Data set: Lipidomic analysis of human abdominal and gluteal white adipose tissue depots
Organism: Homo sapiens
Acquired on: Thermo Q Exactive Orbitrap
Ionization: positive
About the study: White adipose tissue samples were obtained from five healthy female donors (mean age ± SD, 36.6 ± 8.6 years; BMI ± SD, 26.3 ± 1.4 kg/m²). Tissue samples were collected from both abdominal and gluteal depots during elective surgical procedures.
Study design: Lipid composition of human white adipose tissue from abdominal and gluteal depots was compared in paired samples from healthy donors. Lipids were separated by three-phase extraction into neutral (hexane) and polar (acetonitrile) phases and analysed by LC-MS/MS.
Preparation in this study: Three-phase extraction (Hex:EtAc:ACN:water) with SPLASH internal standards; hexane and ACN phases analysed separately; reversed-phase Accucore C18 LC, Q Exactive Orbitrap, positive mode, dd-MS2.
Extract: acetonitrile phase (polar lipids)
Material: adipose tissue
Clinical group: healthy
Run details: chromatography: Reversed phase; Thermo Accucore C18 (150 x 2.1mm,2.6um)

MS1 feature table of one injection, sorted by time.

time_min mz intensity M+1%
5.74 341.233 7.2e4 -
5.74 507.140 6.5e4 -
5.74 545.461 6.3e4 -
5.74 285.243 6.3e4 -
5.74 760.476 6.2e4 -
5.78 259.191 4.5e5 -
5.78 402.359 3.8e5 -
5.78 948.722 2.9e5 60
5.78 688.500 2.3e5 -
5.78 436.401 2.0e5 -
5.78 743.503 8.7e4 -
5.78 257.100 6.6e4 -
5.83 767.389 3.0e5 47
5.83 783.576 1.9e5 -
5.83 640.896 1.8e5 -
5.83 278.894 1.4e5 -
5.83 479.180 1.2e5 -
5.83 427.266 1.1e5 -
5.83 584.382 1.0e5 -
5.83 287.149 8.6e4 -
5.87 461.365 5.0e5 40
5.87 904.695 3.6e5 50
5.87 412.307 2.6e5 55
5.87 521.380 2.6e5 -
5.87 823.606 2.6e5 -
5.87 519.360 1.5e5 -
5.87 495.329 1.1e5 -
5.87 448.337 9.5e4 -
5.87 414.868 7.8e4 -
5.87 443.833 6.8e4 -
5.87 464.896 6.8e4 -
5.87 427.848 6.7e4 -
5.87 376.270 6.1e4 -
5.87 368.221 6.0e4 -
5.92 829.618 2.6e5 48
5.92 427.283 8.2e4 -
5.92 426.323 6.0e4 -
5.96 860.669 3.8e5 53
5.96 583.880 2.7e5 -
5.96 824.663 2.0e5 50
5.96 298.311 1.8e5 -
5.96 484.382 1.5e5 -
5.96 392.374 1.3e5 -
5.96 479.374 7.6e4 -
5.96 316.213 6.0e4 -
6.00 397.320 1.3e5 -
6.00 419.332 9.7e4 -
6.00 538.146 8.7e4 -
6.05 816.642 4.0e5 46
6.05 463.379 2.8e5 -
6.05 478.179 2.6e5 -
6.05 497.260 1.4e5 -
6.05 359.206 7.9e4 -
6.05 560.873 7.2e4 -
6.05 480.176 5.7e4 -
6.09 490.346 8.0e4 -
6.14 481.285 4.3e5 33
6.14 772.616 3.9e5 43
6.14 553.897 6.6e4 -
6.18 252.218 5.0e4 -
6.18 291.196 4.9e4 -
6.23 728.590 4.3e5 41
6.23 719.856 4.9e4 -
6.27 640.395 2.2e5 -
6.27 351.100 1.4e5 -
6.27 454.463 8.6e4 -
6.27 317.116 6.1e4 -
6.31 376.316 5.0e5 49
6.31 457.273 4.3e5 30
6.31 707.595 3.9e5 -
6.31 751.621 2.4e5 40
6.31 726.434 1.3e5 -
6.31 437.436 6.0e4 -
6.36 684.564 3.6e5 38
6.36 580.420 5.9e4 -
6.36 682.500 5.1e4 -
6.40 731.390 2.6e5 35
6.40 293.174 7.7e4 -
6.40 709.827 5.3e4 -
6.40 661.467 5.0e4 -
6.45 801.554 4.2e5 -
6.45 822.484 4.1e5 -
6.45 438.347 3.8e5 -
6.45 640.537 3.3e5 43
6.45 749.400 2.1e5 43
6.45 772.477 1.1e5 -
6.45 804.503 9.9e4 -
6.45 747.364 8.9e4 -
6.45 446.889 7.5e4 -
6.45 546.438 6.5e4 -
6.45 765.375 4.8e4 -
6.49 409.311 5.0e5 -
6.49 741.494 4.9e5 -
6.49 716.402 4.5e5 70
6.49 744.445 3.8e5 48
6.49 711.447 3.4e5 -
6.49 694.420 1.8e5 -
6.49 739.478 9.9e4 -
6.49 499.306 8.7e4 -
6.49 693.412 8.2e4 -
6.49 716.472 6.2e4 -
6.49 656.510 5.8e4 -
6.49 475.311 5.6e4 -
6.49 557.347 5.1e4 -
6.49 411.120 4.8e4 -
6.54 695.428 4.8e5 -
6.54 319.227 2.4e5 -
6.54 324.327 1.3e5 -
6.54 732.376 1.2e5 -
6.54 507.139 6.5e4 -
6.58 520.357 4.8e5 -
6.58 596.511 3.0e5 41
6.58 774.567 2.8e5 48
6.58 800.582 1.3e5 -
6.58 430.855 4.4e4 -
6.62 386.400 1.3e5 -
6.62 272.945 9.3e4 -
6.62 796.550 5.9e4 -
6.62 334.876 5.7e4 -
6.62 256.963 5.0e4 -
6.67 467.351 2.3e5 -
6.67 427.358 2.0e5 -
6.67 799.570 7.1e4 -
6.67 626.538 6.1e4 -
6.67 513.389 5.4e4 -
6.67 373.901 5.4e4 -
6.67 363.253 5.0e4 -
6.71 490.403 3.4e5 30
6.71 552.485 2.9e5 35
6.71 818.592 1.4e5 -
6.71 495.891 1.0e5 -
6.76 447.384 1.3e5 -
6.76 395.289 6.5e4 -
6.76 439.873 4.9e4 -
6.80 409.311 4.8e5 30
6.80 290.867 1.5e5 -
6.80 471.288 1.5e5 32
6.80 798.566 1.2e5 -
6.80 801.586 7.4e4 -
6.80 399.348 6.6e4 -
6.80 503.415 6.4e4 -
6.80 301.294 6.0e4 -
6.80 511.325 5.0e4 -
6.80 554.420 4.7e4 -
6.80 374.840 4.2e4 -
6.80 270.316 4.1e4 -
6.85 478.391 4.2e5 30
6.85 507.368 6.2e4 -
6.85 556.422 5.4e4 -
6.85 558.403 5.0e4 -
6.85 302.233 4.9e4 -
6.89 508.459 3.0e5 33
6.89 322.186 6.4e4 -
6.93 447.905 2.6e5 -
6.98 556.861 1.5e5 -
6.98 378.901 6.0e4 -
6.98 580.230 5.8e4 -
6.98 589.839 5.5e4 -
6.98 426.395 5.5e4 -
6.98 296.231 5.2e4 -
6.98 356.390 5.1e4 -
6.98 776.577 4.8e4 -
6.98 282.280 4.7e4 -
7.02 327.254 5.5e5 18
7.02 485.362 1.9e5 -
7.02 434.376 1.2e5 -
7.02 463.380 1.0e5 -
7.02 478.845 7.4e4 -
7.02 432.333 6.0e4 -
7.07 464.432 2.7e5 32
7.07 326.343 2.5e5 -
7.07 647.514 2.4e5 -
7.07 368.884 2.2e5 -
7.07 502.412 2.1e5 -
7.07 518.406 1.3e5 -
7.07 756.556 1.1e5 -
7.07 517.904 1.0e5 -
7.07 573.851 9.7e4 -
7.07 969.740 9.2e4 58
7.07 259.133 8.5e4 -
7.07 464.896 7.0e4 -
7.07 683.368 6.9e4 -
7.07 358.151 5.3e4 -
7.07 670.564 5.2e4 -
7.11 362.927 4.7e5 -
7.11 436.872 2.0e5 -
7.11 437.876 1.7e5 -
7.11 515.893 1.6e5 -
7.11 612.165 1.4e5 55
7.11 530.443 1.3e5 -
7.11 971.754 1.3e5 62
7.11 422.883 9.5e4 -
7.11 453.862 9.3e4 48
7.11 659.289 8.4e4 -
7.11 964.785 8.1e4 -
7.11 365.278 7.3e4 -
7.11 292.864 5.3e4 -
7.11 526.363 5.3e4 -
7.11 396.908 5.2e4 -
7.11 558.474 5.1e4 -
